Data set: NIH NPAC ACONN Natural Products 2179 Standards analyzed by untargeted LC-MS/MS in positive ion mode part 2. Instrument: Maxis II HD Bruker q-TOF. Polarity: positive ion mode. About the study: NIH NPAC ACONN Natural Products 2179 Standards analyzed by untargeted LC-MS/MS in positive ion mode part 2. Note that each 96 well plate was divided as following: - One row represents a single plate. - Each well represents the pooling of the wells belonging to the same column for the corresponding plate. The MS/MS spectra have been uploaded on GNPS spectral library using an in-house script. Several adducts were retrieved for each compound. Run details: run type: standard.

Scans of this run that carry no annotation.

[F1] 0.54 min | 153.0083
strong (>30%): 97.007 141.016 140.981
medium (5-30%): 123.008 110.019 78.997 104.994 101.012 141.988 79.020 132.013 138.998 118.016 109.012

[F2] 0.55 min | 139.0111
strong (>30%): 97.008 78.997
medium (5-30%): 88.991 122.968 104.959 118.016 79.021 108.991 90.981 109.012 125.957 120.989
weak (<5%): 101.002 92.986

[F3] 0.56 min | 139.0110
strong (>30%): 97.007
medium (5-30%): 78.997 108.991 122.968 123.976 118.015 88.991 90.981 109.010 97.995 79.020 78.983 109.962
weak (<5%): 99.007

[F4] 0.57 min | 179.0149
strong (>30%): 159.007 140.011 101.003 142.975
medium (5-30%): 124.967 97.007 143.982 174.985 156.974 158.968 79.012 79.022 152.972 104.016

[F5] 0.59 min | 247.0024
strong (>30%): 159.006 187.002 143.011 168.991 186.928
medium (5-30%): 143.983 171.905 140.996 153.892 168.916 125.002 99.003 189.914 125.975

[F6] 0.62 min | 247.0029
strong (>30%): 159.006 187.002 143.012
medium (5-30%): 143.982 168.991 186.927 171.905 125.002 140.995 153.894 168.916 125.972 97.007
weak (<5%): 189.917

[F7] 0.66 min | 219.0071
strong (>30%): 159.008 143.983
medium (5-30%): 140.997 143.928 158.952 97.006 201.000 99.003 144.967 122.986 98.938
weak (<5%): 98.003 161.992

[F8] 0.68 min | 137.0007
strong (>30%): 95.999 86.993 95.009 104.014 86.003
medium (5-30%): 77.986 97.006 116.006 87.997 108.013 76.997 90.949
weak (<5%): 116.997 72.929

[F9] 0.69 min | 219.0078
strong (>30%): 159.007 143.983
medium (5-30%): 140.996 219.010 158.952 97.007 143.935 122.987 139.000 157.016
weak (<5%): 201.005

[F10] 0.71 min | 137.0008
strong (>30%): 86.992 95.009 95.999 104.014 86.004
medium (5-30%): 77.987 116.005 102.951 97.003 105.014
weak (<5%): 73.983 113.001 76.982

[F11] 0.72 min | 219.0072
strong (>30%): 159.007 143.982
medium (5-30%): 140.995 158.953 143.933 97.005 120.985 145.981 175.983
weak (<5%): 123.986 121.914 89.997 125.973

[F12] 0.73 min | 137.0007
strong (>30%): 86.993 95.009 95.998 104.014
medium (5-30%): 77.987 86.003 116.005 108.989
weak (<5%): 102.952 107.990

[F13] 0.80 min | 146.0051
strong (>30%): 95.009 104.014 134.921 70.958 90.948 86.995 100.943
medium (5-30%): 136.917 72.934 136.949 86.005 135.930 109.991 100.079

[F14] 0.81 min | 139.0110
strong (>30%): 97.008 78.996 79.021
medium (5-30%): 109.011 122.969 120.989 104.958 90.977 118.022
weak (<5%): 108.990 115.020 119.998

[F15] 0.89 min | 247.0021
strong (>30%): 159.007 187.001 143.011 186.929 143.982
medium (5-30%): 171.904 168.992 125.001 140.997 153.893 168.915 189.917 126.926 99.006

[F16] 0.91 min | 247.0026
strong (>30%): 159.007 187.003 143.013 143.982 186.930
medium (5-30%): 141.000 168.991 171.905 168.917 125.001 153.895 189.912 125.971 204.940

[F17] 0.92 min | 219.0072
strong (>30%): 159.007 143.984
medium (5-30%): 140.997 143.934 99.007 78.997 158.952
weak (<5%): 134.954

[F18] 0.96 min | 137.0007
strong (>30%): 104.014 86.992 95.009 95.998 86.003
medium (5-30%): 77.990 94.991 116.005 97.002 125.012 76.999 116.995 87.926 99.003

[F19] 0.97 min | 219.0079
strong (>30%): 159.006 143.983
medium (5-30%): 219.011 140.995 99.005 97.008 80.990 158.931
weak (<5%): 160.008 161.002 122.982

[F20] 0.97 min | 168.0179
strong (>30%): 108.017 100.001 109.008 101.997
medium (5-30%): 111.006 101.005 138.017 120.982 110.009 138.990 102.995 103.972 91.984 92.990

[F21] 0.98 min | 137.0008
strong (>30%): 86.992 95.011 95.999 104.014 86.004 116.006
medium (5-30%): 77.988 97.005 78.012 105.003 99.009 87.929 103.998 99.997

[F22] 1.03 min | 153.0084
strong (>30%): 97.007 78.997 140.980
medium (5-30%): 118.018 101.015 123.009 122.967 110.019 141.016 90.980 79.018 100.007 141.987 104.995

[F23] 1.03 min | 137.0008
strong (>30%): 96.000 95.009 86.993
medium (5-30%): 74.015 77.987 104.016 116.007 125.011 88.003 99.068 118.993 120.963
weak (<5%): 78.011 99.006

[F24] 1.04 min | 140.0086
strong (>30%): 97.008 99.004 101.004 124.967 78.993 119.018
medium (5-30%): 115.018 122.969 110.984 122.986 101.988 117.017 88.988 108.962

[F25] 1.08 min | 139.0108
strong (>30%): 97.007
medium (5-30%): 78.994 122.970 104.955 88.991
weak (<5%): 127.001 79.018 90.999 108.990

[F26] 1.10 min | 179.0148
strong (>30%): 101.003 159.006 142.976 140.012
medium (5-30%): 79.021 110.010 97.006 156.974 134.958 174.985 118.004 106.009 152.966 140.996

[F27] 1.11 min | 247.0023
strong (>30%): 159.007 187.001 143.011 186.928
medium (5-30%): 171.904 168.992 143.983 140.996 125.003 153.894 189.918 168.912 141.014 157.015

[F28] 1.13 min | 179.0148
strong (>30%): 159.007 101.003 140.012 142.975
medium (5-30%): 143.981 174.986 127.007 92.060 110.008 97.005 90.949 124.965 134.955 143.012

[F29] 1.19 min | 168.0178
strong (>30%): 100.000 108.017 101.999 138.018 101.004
medium (5-30%): 138.990 111.001 120.981 109.005 87.019 102.970 108.957 92.993 91.984

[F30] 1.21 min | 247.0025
strong (>30%): 159.007 187.003 143.011 143.983
medium (5-30%): 168.991 186.929 171.904 168.917 140.996 125.000 153.894 135.929 189.913 204.935

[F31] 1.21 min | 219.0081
strong (>30%): 159.007 143.984
medium (5-30%): 140.996 143.931 201.000 78.995 108.014
weak (<5%): 125.973

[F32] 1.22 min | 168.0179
strong (>30%): 108.017 100.001 102.000 138.018 109.006
medium (5-30%): 110.009 117.023 102.997 101.007 92.990 112.001 91.988 96.025 138.993

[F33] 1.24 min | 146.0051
strong (>30%): 95.007 90.948 86.994 134.919 108.957 86.003
medium (5-30%): 77.990 118.946 95.998 71.954 127.980 71.930 104.015 118.904

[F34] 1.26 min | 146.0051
strong (>30%): 95.009 86.992 116.910 90.945
medium (5-30%): 72.936 72.921 101.941 108.958 117.909 95.997 78.014 118.907 88.967 134.915

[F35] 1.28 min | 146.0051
strong (>30%): 86.993 104.015 95.008 134.920 95.999 136.914 90.948 105.011 86.004 70.959
medium (5-30%): 108.014 123.993 125.015 106.925

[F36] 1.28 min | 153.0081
strong (>30%): 97.008 123.009 140.979 78.997
medium (5-30%): 141.017 108.990 101.014 104.996 79.020 122.968 141.987 88.964 110.021 88.984

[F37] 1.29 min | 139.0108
strong (>30%): 97.007 78.996
medium (5-30%): 88.991 118.017 108.992 99.003 104.959 124.986 132.972 108.023
weak (<5%): 122.969 101.991 100.004 109.011

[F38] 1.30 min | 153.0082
strong (>30%): 97.008 78.997 141.016 109.010
medium (5-30%): 110.020 140.979 104.994 123.010 118.018 79.019 124.982 90.981 123.976 122.967

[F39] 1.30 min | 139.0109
strong (>30%): 97.008 78.996
medium (5-30%): 122.969 96.008 90.981 99.002 100.995 102.013
weak (<5%): 115.018

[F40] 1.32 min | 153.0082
strong (>30%): 97.008
medium (5-30%): 140.981 141.014 78.997 90.978 118.018 139.001 110.018 104.997 141.985 123.010 140.960 108.990 106.992

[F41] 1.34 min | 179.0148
strong (>30%): 159.006 101.003 140.013 142.978
medium (5-30%): 134.958 79.021 174.984 99.004 143.983 110.010 97.005 119.996 124.963 91.054

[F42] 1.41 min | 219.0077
strong (>30%): 159.008
medium (5-30%): 143.981 140.995 158.956 134.955 99.004 164.024 168.961 161.006 162.002 204.924
weak (<5%): 127.957 143.931 183.991

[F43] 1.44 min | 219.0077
strong (>30%): 159.007 143.984
medium (5-30%): 99.005 140.994 122.986 134.954 125.968 161.003 158.959 152.969 157.011
weak (<5%): 97.007 116.005 123.978

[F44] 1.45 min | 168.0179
strong (>30%): 101.999 100.000 108.016 101.003 110.009 109.007 138.021
medium (5-30%): 140.000 91.984 78.014 111.003 90.948 105.015 138.997

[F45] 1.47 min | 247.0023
strong (>30%): 159.007 187.002 143.012 186.929
medium (5-30%): 143.985 153.895 168.994 125.003 171.905 140.999 189.916 125.974 90.905 123.005

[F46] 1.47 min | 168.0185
strong (>30%): 108.017 100.001 101.998 109.006 138.018 110.008
medium (5-30%): 101.004 88.988 103.001 120.981 100.984 117.024 92.991 78.016

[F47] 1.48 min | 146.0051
strong (>30%): 95.010 86.992 104.015
medium (5-30%): 95.998 90.948 86.005 70.959 116.006 108.957 91.945 134.921 76.998 99.002 89.960

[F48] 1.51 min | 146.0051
strong (>30%): 95.008 96.001 90.948 108.960 116.910 136.917 118.902 116.005 104.015
medium (5-30%): 121.911 103.996 116.979 136.959 88.965

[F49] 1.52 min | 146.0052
strong (>30%): 95.011 104.014 90.949
medium (5-30%): 134.922 86.995 72.938 70.958 80.011 123.910 76.999 116.992 117.974 133.997 77.971

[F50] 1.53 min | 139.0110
strong (>30%): 97.008 78.997
medium (5-30%): 108.988 123.978 122.970 125.955 101.994 104.956 96.003 118.015 92.991 72.927 105.000 127.001

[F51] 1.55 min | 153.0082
strong (>30%): 97.007 78.997 104.996
medium (5-30%): 110.018 141.018 101.015 140.981 141.986 118.016 88.992 123.007 108.990 143.000 115.019

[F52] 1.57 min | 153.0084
strong (>30%): 97.007 78.996
medium (5-30%): 141.015 140.981 118.017 141.991 104.997 115.022 101.015 90.978 123.010 109.010 122.967 110.016

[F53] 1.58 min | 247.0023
strong (>30%): 159.008 143.011 187.001 186.927 171.907
medium (5-30%): 168.991 153.896 143.984 125.001 140.997 168.916 90.903 142.985 108.914

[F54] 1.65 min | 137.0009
strong (>30%): 95.999 95.010 86.993 104.014 86.001
medium (5-30%): 116.006 77.987 97.005 77.000 74.012

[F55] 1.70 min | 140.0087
strong (>30%): 97.008 78.998 99.003
medium (5-30%): 124.963 115.015 110.017 110.004 89.994 119.014 125.959 120.012 88.983 76.962 111.997

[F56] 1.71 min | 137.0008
strong (>30%): 95.997 95.008 86.993 86.002 104.015 77.987
medium (5-30%): 116.007 125.010 97.003 78.994 71.006 126.011 102.967 99.006

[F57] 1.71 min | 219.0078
strong (>30%): 159.007 143.983
medium (5-30%): 140.996 158.956 99.003 219.008
weak (<5%): 142.960 142.978 138.949

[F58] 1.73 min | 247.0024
strong (>30%): 159.008 187.003 143.012 186.928 143.985 171.905
medium (5-30%): 125.002 168.916 153.891 140.995 90.902 168.991 186.962 189.916

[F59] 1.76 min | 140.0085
strong (>30%): 97.007 78.997 99.003
medium (5-30%): 124.967 125.974 119.015 88.991 92.992 107.001 124.998 90.984 122.959 134.965 110.009

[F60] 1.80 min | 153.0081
strong (>30%): 97.008 78.995
medium (5-30%): 141.015 123.008 110.019 101.013 79.022 140.980 104.995 109.015 141.986 106.975 122.967 108.990

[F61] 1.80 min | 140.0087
strong (>30%): 97.009 80.992 99.005 78.995 117.014 125.974
medium (5-30%): 124.968 127.990 88.992 125.002 101.991 106.013 115.016 122.970

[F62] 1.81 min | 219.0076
strong (>30%): 159.009 143.982
medium (5-30%): 140.997 219.012 158.953 143.927 95.005 75.066
weak (<5%): 105.962 72.938 157.010 153.899

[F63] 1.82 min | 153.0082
strong (>30%): 97.008 78.997 141.017
medium (5-30%): 140.978 104.995 118.016 123.009 141.987 122.970 110.019 108.993 139.000 101.015 109.011

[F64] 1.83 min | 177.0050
strong (>30%): 95.009 96.004 104.015
medium (5-30%): 86.003 116.006 117.003 97.005 125.010 126.009 147.006 146.007 105.011 86.994 117.998

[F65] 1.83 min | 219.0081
strong (>30%): 159.006 143.984
medium (5-30%): 219.009 158.953 78.998 99.003 143.940 140.995 145.979
weak (<5%): 200.999 152.964

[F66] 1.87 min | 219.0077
strong (>30%): 159.007 143.985
medium (5-30%): 140.994 219.011 158.953 97.007 125.977 201.004 116.011 150.949
weak (<5%): 79.051

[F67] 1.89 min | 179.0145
strong (>30%): 159.007 142.975 140.011
medium (5-30%): 101.002 97.008 143.984 110.009 124.965 119.011 99.006 106.010 88.001 79.022 174.985

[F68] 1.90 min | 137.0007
strong (>30%): 95.009 95.998 86.991 104.015
medium (5-30%): 86.002 77.990 116.007 125.013 87.997 97.001 102.953 96.949 107.140 80.010

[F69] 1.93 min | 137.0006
strong (>30%): 96.000 95.009 86.992 104.015
medium (5-30%): 77.987 116.006 86.004 125.009 108.015
weak (<5%): 97.004 87.996 90.040

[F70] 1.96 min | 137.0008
strong (>30%): 95.009 86.004 96.000 104.015 86.993
medium (5-30%): 125.010 77.988 116.001 109.006 118.001 87.926 116.993 107.002 121.064

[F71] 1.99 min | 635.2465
strong (>30%): 209.081 227.091 165.055 373.148 391.163
medium (5-30%): 137.060 163.076 191.071 355.142 119.048 181.086 149.059 167.069 153.055

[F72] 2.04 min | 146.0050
strong (>30%): 95.009 134.918 96.000 108.959
medium (5-30%): 90.947 106.979 89.937 72.941 88.968 86.995 107.952 109.987 77.981 104.016

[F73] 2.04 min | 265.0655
strong (>30%): 79.021 204.966 142.953 150.952 176.976 138.949 160.951
medium (5-30%): 116.967 134.954 163.005 158.958 205.064 109.062 168.965

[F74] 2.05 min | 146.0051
strong (>30%): 95.009 104.014 96.000 134.920
medium (5-30%): 86.991 72.937 90.942 77.986 86.001 108.962 88.000 116.910 70.959 125.010

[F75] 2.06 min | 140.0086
strong (>30%): 97.008 78.997 99.004
medium (5-30%): 124.966 88.969 124.988 115.017 108.969 119.014 88.000 118.014 90.989 89.008 125.971

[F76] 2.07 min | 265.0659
strong (>30%): 204.964 79.019 116.965 142.949 176.974 186.954 141.017 113.010 160.952
medium (5-30%): 150.950 113.023 170.949 142.981 144.962

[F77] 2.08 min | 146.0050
strong (>30%): 95.009 104.014 134.920 90.948 86.002 100.943 86.994
medium (5-30%): 108.958 95.998 88.956 136.916 72.935 125.963 116.007

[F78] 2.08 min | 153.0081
strong (>30%): 97.007 79.021
medium (5-30%): 123.007 141.016 78.995 140.980 118.016 108.991 110.017 141.986 150.968 139.003 115.017 132.014

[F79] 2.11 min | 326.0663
strong (>30%): 260.024 214.018 128.015 216.033
medium (5-30%): 186.927 248.927 83.048 100.023 152.016 170.914 196.007 308.053 198.023 82.027

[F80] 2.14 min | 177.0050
strong (>30%): 95.009 104.014 96.006
medium (5-30%): 86.003 117.004 116.006 105.013 97.002 118.001 125.013 86.997 147.006 108.997 126.007

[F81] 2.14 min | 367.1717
strong (>30%): 205.086 247.098 219.102
medium (5-30%): 288.999 85.064 159.080 247.030 201.098 135.080 161.056 245.082 135.960 203.077 220.099

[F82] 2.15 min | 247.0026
strong (>30%): 159.007 186.928 187.002 143.012 171.903 143.984 168.917
medium (5-30%): 168.991 153.894 125.001 189.915 90.902 204.938 140.998

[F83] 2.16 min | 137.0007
strong (>30%): 95.010 86.992 104.014 95.999
medium (5-30%): 86.003 77.988 116.003 87.995 102.955 108.013 97.001
weak (<5%): 99.005

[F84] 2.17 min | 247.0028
strong (>30%): 159.007 187.002 143.984 186.928 143.011 171.904 153.892
medium (5-30%): 140.996 189.915 168.992 125.002 168.918 108.912 90.902

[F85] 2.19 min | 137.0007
strong (>30%): 95.009 86.993 95.999 104.013
medium (5-30%): 116.006 86.002 88.000 125.009 77.989 97.002 76.994 120.964 102.951 99.008

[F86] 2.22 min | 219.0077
strong (>30%): 159.008 143.983
medium (5-30%): 161.005 97.012 125.970 134.956 99.002 158.949 143.960 145.978

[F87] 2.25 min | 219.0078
strong (>30%): 159.006
medium (5-30%): 143.984 219.005 145.982 201.003 97.007 158.959 157.012 168.951
weak (<5%): 177.023 96.941 103.052 93.007 140.998

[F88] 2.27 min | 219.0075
strong (>30%): 159.007
medium (5-30%): 143.981 140.995 158.953 78.999 200.999 144.971 99.000 145.984
weak (<5%): 97.006 92.975 122.984

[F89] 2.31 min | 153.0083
strong (>30%): 97.008 78.997
medium (5-30%): 101.014 104.995 141.016 140.983 109.009 123.006 141.985 139.004 108.989 122.971 124.892 106.973

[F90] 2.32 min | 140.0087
strong (>30%): 97.008 99.002 78.994 124.961 88.991
medium (5-30%): 92.985 80.994 116.995 119.012 122.969 115.012 125.974 125.001 125.955

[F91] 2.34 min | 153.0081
strong (>30%): 97.007 141.016 78.996 110.018
medium (5-30%): 101.014 104.994 79.022 109.011 140.980 123.010 138.999 99.012 90.979 122.960
